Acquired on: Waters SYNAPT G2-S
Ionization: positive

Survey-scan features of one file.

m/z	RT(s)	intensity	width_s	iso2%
773.581	588	4.0e2	12	-
787.586	588	3.9e2	36	-
283.173	588	3.7e2	14	-
816.579	588	3.6e2	13	-
943.701	588	3.5e2	9	-
788.610	589	4.6e3	4	20
644.458	589	1.6e3	60	-
593.345	589	9.9e2	8	-
684.529	589	8.5e2	7	-
640.497	589	6.5e2	11	-
146.981	589	4.4e2	98	-
379.195	589	4.4e2	63	-
827.626	589	4.1e2	13	-
744.584	590	5.0e3	4	-
550.344	590	7.5e2	75	-
538.358	590	7.1e2	33	-
572.417	590	4.8e2	11	-
836.615	590	4.7e2	28	-
820.609	590	4.2e2	8	-
593.416	590	3.8e2	7	-
903.704	590	3.8e2	6	-
442.302	590	3.6e2	43	-
700.558	591	5.0e3	4	-
733.509	591	4.1e2	23	-
1041.783	591	3.7e2	12	-
656.531	592	4.3e3	4	-
645.456	592	6.6e2	11	-
830.555	592	6.4e2	6	-
723.547	592	6.1e2	10	-
931.726	592	5.4e2	19	-
479.330	592	4.7e2	18	-
612.505	593	4.4e3	4	-
406.330	593	8.7e2	3	-
551.336	593	5.0e2	21	-
215.127	593	3.9e2	56	-
567.389	593	3.6e2	14	-
351.144	593	3.5e2	7	-
507.368	594	6.9e2	4	-
512.379	594	5.9e2	13	-
733.527	594	4.5e2	11	-
544.464	594	3.6e2	8	-
524.452	595	3.0e3	3	-
419.373	595	3.0e3	3	-
489.283	595	7.1e2	11	-
375.347	596	1.5e3	4	-
957.770	596	5.8e2	17	-
151.097	596	4.1e2	15	-
584.471	596	4.0e2	18	-
363.310	596	3.7e2	26	-
149.024	597	3.9e3	5	-
167.034	597	1.3e3	6	-
391.284	597	1.2e3	4	-
784.577	597	1.2e3	9	-
462.291	597	6.8e2	104	-
694.548	597	4.8e2	32	-
607.361	597	3.9e2	22	-
409.272	599	4.4e3	5	-
548.426	599	2.1e3	8	-
377.327	599	5.0e2	34	-
776.545	599	4.9e2	6	-
787.579	599	3.7e2	13	-
814.579	600	1.7e3	21	-
539.912	600	1.0e3	8	-
517.338	600	6.4e2	5	-
903.684	600	4.9e2	11	-
488.395	600	4.5e2	23	-
551.344	600	4.2e2	19	-
407.337	600	3.6e2	20	-
951.806	601	2.9e3	6	11
902.698	601	1.3e3	16	-
698.593	601	8.6e2	21	-
687.201	601	7.3e2	13	-
621.364	601	7.2e2	25	-
388.394	601	5.6e2	13	-
914.751	601	5.3e2	16	-
1020.845	601	4.7e2	22	-
705.541	601	3.6e2	8	-
600.467	601	3.6e2	12	-
882.767	601	3.6e2	11	-
870.647	601	3.5e2	22	-
445.264	602	1.0e3	92	-
908.792	602	7.8e2	15	-
566.390	602	7.6e2	17	-
839.290	602	7.4e2	11	-
703.549	602	7.4e2	22	-
495.308	602	6.1e2	21	-
956.747	602	6.0e2	8	-
978.834	602	5.4e2	5	-
819.616	602	5.3e2	7	-
489.291	602	5.1e2	9	-
545.461	602	4.5e2	17	-
727.540	602	4.1e2	29	-
601.445	602	3.8e2	9	-
752.560	602	3.8e2	9	-
761.579	602	3.8e2	25	-
745.595	602	3.6e2	9	-
621.447	602	3.5e2	12	-
490.426	603	4.7e2	8	-
759.566	603	4.3e2	19	-
773.565	603	3.7e2	16	-
539.355	603	3.7e2	19	-
706.511	603	3.7e2	19	-
865.684	603	3.6e2	19	-
473.399	604	3.2e3	7	12
511.355	604	1.7e3	8	-
280.097	604	5.7e2	27	-
658.522	604	5.2e2	6	-
402.357	604	5.1e2	30	-
517.334	604	5.0e2	35	-
368.425	605	5.6e3	8	-
684.203	605	3.0e3	13	48
425.411	605	1.2e3	8	-
621.375	605	1.1e3	9	-
747.555	605	5.5e2	25	-
207.100	605	5.3e2	8	-
605.402	605	5.0e2	9	-
739.580	605	3.7e2	37	-
311.294	606	1.1e3	6	-
884.546	606	1.1e3	12	-
849.511	606	8.3e2	5	-
905.468	606	4.9e2	6	-
788.574	606	3.7e2	25	-
425.326	606	3.6e2	7	-
385.274	607	1.2e3	12	-
889.498	607	1.0e3	8	-
703.492	607	6.4e2	10	-
943.692	607	4.6e2	9	-
427.282	607	4.4e2	14	-
734.529	607	3.9e2	9	-
761.221	607	3.8e2	30	-
443.257	607	3.7e2	9	-
429.242	608	2.2e3	10	-
964.765	608	5.3e2	21	-
510.326	608	5.3e2	21	-
594.367	608	4.7e2	27	-
905.479	608	4.6e2	12	-
746.559	608	4.2e2	8	-
867.519	609	6.6e2	15	-
776.537	609	6.5e2	23	-
457.266	609	6.4e2	8	-
745.539	609	6.4e2	21	-
850.509	609	5.9e2	10	-
813.600	609	4.6e2	13	-
870.659	609	4.1e2	7	-
731.523	609	4.0e2	16	-
694.548	609	3.8e2	5	-
494.352	609	3.8e2	13	-
758.221	610	1.3e3	25	-
663.463	610	5.4e2	9	-
301.075	610	3.7e2	16	-
338.342	611	4.9e3	4	-
719.523	611	1.2e3	25	-
818.615	611	7.3e2	11	-
568.933	611	6.1e2	11	-
1041.782	611	4.9e2	16	-
820.619	611	4.9e2	17	-
816.603	611	4.4e2	10	-
577.447	612	2.7e3	8	-
439.194	612	6.5e2	78	-
703.541	612	6.3e2	4	-
548.396	612	5.0e2	6	-
769.547	613	1.4e3	4	-
902.691	613	1.3e3	44	-
747.552	613	7.4e2	43	-
701.528	613	5.5e2	28	-
771.560	613	5.1e2	25	-
556.442	613	4.4e2	103	-
704.554	613	4.0e2	9	-
760.221	615	7.7e2	27	-
506.319	615	7.1e2	7	-
672.505	615	5.0e2	7	-
680.503	615	3.9e2	9	-
148.087	615	3.6e2	17	-
230.140	615	3.6e2	18	-
725.520	616	4.7e3	3	-
570.598	616	1.7e3	12	-
913.749	616	7.4e2	21	-
533.311	616	7.1e2	35	-
717.500	616	5.0e2	20	-
635.393	616	4.7e2	8	-
273.168	616	4.2e2	24	-
826.619	616	4.1e2	9	-
703.507	617	6.8e3	6	-
814.567	617	4.9e2	13	-
773.574	617	3.6e2	10	-
505.184	618	8.9e2	75	-
683.507	618	4.5e2	9	-
758.563	618	4.4e2	11	-
684.577	618	4.4e2	22	-
819.610	619	5.5e2	14	-
335.168	619	5.2e2	83	-
150.113	619	3.5e2	34	-
626.660	620	2.0e3	28	-
420.343	620	9.6e2	6	-
436.318	620	8.1e2	3	-
538.358	620	7.0e2	22	-
421.348	620	5.1e2	6	-
523.339	620	4.7e2	12	-
712.607	620	4.3e2	45	-
179.064	620	3.7e2	68	-
859.604	621	1.2e3	12	-
606.941	621	1.1e3	4	-
419.316	621	9.6e2	17	-
507.365	621	7.0e2	4	-
425.324	621	5.2e2	11	-
545.458	621	3.8e2	5	-
859.612	622	1.0e3	7	-
733.538	622	8.3e2	12	-
875.585	622	4.7e2	12	-
746.546	622	4.1e2	8	-
414.270	622	4.1e2	21	-
189.113	622	3.5e2	8	-
561.360	622	3.5e2	10	-
585.430	623	1.2e3	4	-
439.427	623	6.2e2	9	-
649.410	623	4.2e2	8	-
735.527	623	3.6e2	7	-
664.513	623	3.5e2	28	-
562.915	624	2.1e3	4	-
144.983	624	7.2e2	121	-
587.548	624	5.4e2	14	-
909.800	624	4.0e2	10	-
640.590	624	3.7e2	6	-
540.903	625	2.8e3	4	-
603.525	625	6.5e2	10	-
876.589	625	5.4e2	9	-
782.590	625	5.1e2	12	-
1046.754	625	4.7e2	8	-
656.494	625	4.6e2	14	-
698.543	625	4.0e2	9	-
420.320	625	3.9e2	15	-
534.312	625	3.9e2	10	-
495.355	625	3.7e2	10	-
551.422	625	3.7e2	6	-
518.889	626	4.4e3	4	-
606.468	626	3.2e3	9	-
885.718	626	7.9e2	11	-
598.455	626	6.2e2	7	-
778.516	626	5.9e2	4	-
635.487	626	3.8e2	15	-
732.585	626	3.6e2	16	-
505.390	627	4.3e3	3	-
496.876	627	3.4e3	7	-
1002.725	627	1.4e3	7	23
607.469	627	9.9e2	8	-
733.546	627	6.3e2	15	-
714.589	627	5.9e2	10	-
1003.726	627	5.2e2	10	-
275.164	627	5.1e2	15	-
566.569	627	4.8e2	10	-
684.204	627	4.1e2	23	-
594.373	627	4.1e2	27	-
790.602	627	3.6e2	24	-
680.543	628	8.7e2	6	-
565.565	628	7.7e2	10	-
689.491	628	6.2e2	22	-
473.308	628	6.1e2	71	-
698.557	628	5.3e2	11	-
659.413	628	4.4e2	29	-
731.574	628	4.3e2	28	-
594.368	628	4.2e2	12	-
460.277	628	3.5e2	12	-
948.720	629	3.4e3	4	-
474.863	629	2.7e3	5	-
483.376	629	2.6e3	5	-
414.430	629	6.0e2	9	-
523.340	629	5.8e2	13	-
795.595	629	4.1e2	17	-
700.521	629	4.0e2	15	-
745.532	629	3.8e2	11	-
904.694	631	3.2e3	5	-
958.704	631	2.8e3	8	19
733.518	631	6.5e2	17	-
149.024	631	4.6e2	17	-
952.729	631	4.4e2	69	-
181.116	631	4.4e2	25	-
795.604	631	4.3e2	25	-
736.512	631	3.8e2	8	-
914.749	631	3.6e2	32	-
861.670	632	2.2e3	3	-
935.607	632	7.1e2	8	-
680.552	632	5.6e2	7	-
539.367	632	4.0e2	8	-
914.678	633	5.6e3	8	17
610.184	633	5.0e3	9	47
816.639	633	4.4e3	4	-
447.404	633	1.0e3	6	-
395.168	633	7.0e2	51	-
355.070	633	4.6e2	14	-
771.552	633	3.8e2	8	-
469.387	633	3.7e2	10	-
726.624	633	3.7e2	17	-
927.722	633	3.6e2	59	-
772.614	634	3.6e3	4	18
872.670	634	5.3e2	7	-
903.709	634	4.4e2	7	-
575.101	634	3.6e2	18	-
860.608	635	1.8e3	4	-
882.591	635	1.0e3	7	-
459.278	635	5.9e2	19	-
870.651	636	7.5e3	9	17
728.589	636	3.8e3	4	-
733.532	636	6.0e2	19	-
913.739	636	4.7e2	7	-
354.285	636	4.2e2	86	-
649.479	636	3.7e2	21	-
684.566	637	1.7e3	5	-
685.569	637	1.3e3	4	-
891.579	637	1.1e3	9	-
748.552	637	5.4e2	30	-
815.588	637	5.2e2	13	-
483.220	637	4.9e2	131	-
472.289	637	4.5e2	15	-
830.550	637	4.1e2	36	-
768.588	637	3.7e2	35	-
640.536	638	2.6e3	3	-
847.554	638	1.9e3	8	-
831.582	638	4.1e2	14	-
523.600	638	3.7e2	12	-
127.112	639	7.4e2	7	-
911.659	639	4.9e2	4	-
943.700	639	3.9e2	51	-
638.474	639	3.8e2	9	-
963.712	640	2.2e3	3	-
596.511	640	2.0e3	4	-
194.120	640	3.9e2	9	-
803.528	641	2.1e3	7	18
552.484	641	1.8e3	4	-
491.431	641	8.9e2	3	-
771.563	641	6.3e2	32	-
694.541	641	5.0e2	30	-
618.568	641	4.4e2	9	-
635.489	642	3.9e3	9	-
471.287	642	1.4e3	17	-
447.404	642	1.2e3	3	-
455.313	642	9.4e2	19	-
705.508	642	8.8e2	17	-
787.550	642	8.5e2	8	-
691.491	642	7.4e2	18	-
765.565	642	5.3e2	10	-
363.310	642	3.7e2	22	-
654.603	642	3.6e2	14	-
721.541	643	5.0e2	10	-
627.476	643	4.4e2	4	-
820.563	643	4.3e2	16	-
683.511	643	3.8e2	13	-
777.540	643	3.5e2	49	-
759.502	644	2.6e3	9	24
743.528	644	1.5e3	9	-
726.544	644	6.5e2	7	-
473.311	644	5.4e2	13	-
670.563	644	3.8e2	17	-
700.525	645	3.8e2	7	-
731.519	645	3.8e2	26	-
695.547	647	2.0e3	10	-
700.508	647	7.8e2	9	-
814.588	647	6.1e2	5	-
914.750	647	5.0e2	25	-
614.484	647	5.0e2	76	-
788.589	647	3.6e2	9	-
973.736	648	2.0e3	73	-
621.450	648	1.3e3	14	29
533.315	648	4.5e2	4	-
813.600	648	4.4e2	13	-
902.691	649	1.4e3	17	-
789.605	649	4.9e2	33	-
607.471	649	4.4e2	21	-
557.410	649	4.0e2	40	-
1020.838	649	3.8e2	16	-
978.831	649	3.6e2	12	-
694.546	650	5.3e3	9	9
715.477	650	2.5e3	9	-
699.502	650	1.4e3	9	-
677.441	650	1.3e3	10	-
661.466	650	8.0e2	6	-
745.549	650	4.5e2	18	-
776.585	650	4.2e2	13	-
230.140	650	3.5e2	27	-
884.667	651	1.8e3	3	-
655.475	651	1.8e3	10	-
671.449	651	1.7e3	10	-
677.437	651	1.5e3	5	-
656.511	651	6.2e2	6	-
672.460	651	4.6e2	14	-
746.541	651	4.2e2	16	-
658.510	651	3.7e2	35	-
149.023	651	3.5e2	12	-
650.520	652	1.6e3	11	-
703.453	652	1.1e3	4	-
974.736	652	8.0e2	7	-
952.810	652	7.2e2	22	-
605.477	652	6.0e2	19	-
522.472	652	5.9e2	6	-
687.481	652	5.6e2	5	-
672.528	652	4.8e2	15	-
656.501	652	4.1e2	29	-
539.361	652	3.8e2	9	-
881.762	653	6.7e2	27	-
505.447	653	5.4e2	5	-
839.287	653	4.5e2	29	-
